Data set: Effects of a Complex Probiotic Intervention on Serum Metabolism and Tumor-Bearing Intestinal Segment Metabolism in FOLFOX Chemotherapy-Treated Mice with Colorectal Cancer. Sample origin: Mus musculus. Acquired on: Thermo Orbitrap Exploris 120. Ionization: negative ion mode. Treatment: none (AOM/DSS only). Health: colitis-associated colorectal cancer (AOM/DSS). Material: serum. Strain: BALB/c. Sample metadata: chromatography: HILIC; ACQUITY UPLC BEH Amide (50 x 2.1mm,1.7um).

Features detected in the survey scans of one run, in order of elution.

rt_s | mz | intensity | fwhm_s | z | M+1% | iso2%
251 | 329.999 | 1.9e5 | 4 | - | - | -
251 | 236.987 | 1.7e5 | 4 | - | - | -
251 | 444.903 | 1.6e5 | 3 | - | - | -
251 | 235.008 | 1.6e5 | 4 | - | - | -
251 | 132.030 | 1.5e5 | 8 | - | - | -
251 | 408.973 | 1.4e5 | 3 | 1 | 26 | -
251 | 372.969 | 1.2e5 | 3 | - | - | -
251 | 192.961 | 1.1e5 | 4 | - | - | -
251 | 273.882 | 9.8e4 | 3 | - | - | -
251 | 145.014 | 9.4e4 | 49 | - | - | -
251 | 197.957 | 8.9e4 | 3 | - | - | -
251 | 426.893 | 8.8e4 | 3 | - | - | -
251 | 282.947 | 7.7e4 | 8 | - | - | -
251 | 208.937 | 6.7e4 | 3 | - | - | -
251 | 333.058 | 5.8e4 | 3 | - | - | -
251 | 181.937 | 5.7e4 | 8 | - | - | -
251 | 407.976 | 4.8e4 | 2 | - | - | -
251 | 138.987 | 4.2e4 | 9 | - | - | -
251 | 373.042 | 4.1e4 | 3 | - | - | -
251 | 211.971 | 4.0e4 | 9 | - | - | -
251 | 283.974 | 4.0e4 | 6 | - | - | -
251 | 443.906 | 3.8e4 | 2 | - | - | -
251 | 378.962 | 3.7e4 | 3 | - | - | -
251 | 446.900 | 3.7e4 | 2 | - | - | -
251 | 235.990 | 3.5e4 | 4 | - | - | -
251 | 364.950 | 3.3e4 | 9 | - | - | -
251 | 203.055 | 2.5e4 | 7 | - | - | -
251 | 131.998 | 2.2e4 | 10 | - | - | -
251 | 284.971 | 2.1e4 | 3 | - | - | -
251 | 231.014 | 2.0e4 | 3 | - | - | -
251 | 296.085 | 2.0e4 | 6 | - | - | -
251 | 262.952 | 2.5e5 | 8 | - | - | -
251 | 85.029 | 1.4e5 | 4 | - | - | -
251 | 200.965 | 1.2e5 | 12 | - | - | -
251 | 281.978 | 9.6e4 | 6 | - | - | -
251 | 110.970 | 6.0e4 | 13 | - | - | -
251 | 261.001 | 3.8e4 | 4 | - | - | -
251 | 243.894 | 3.1e4 | 7 | - | - | -
251 | 212.968 | 2.7e4 | 22 | - | - | -
251 | 100.933 | 2.5e4 | 4 | - | - | -
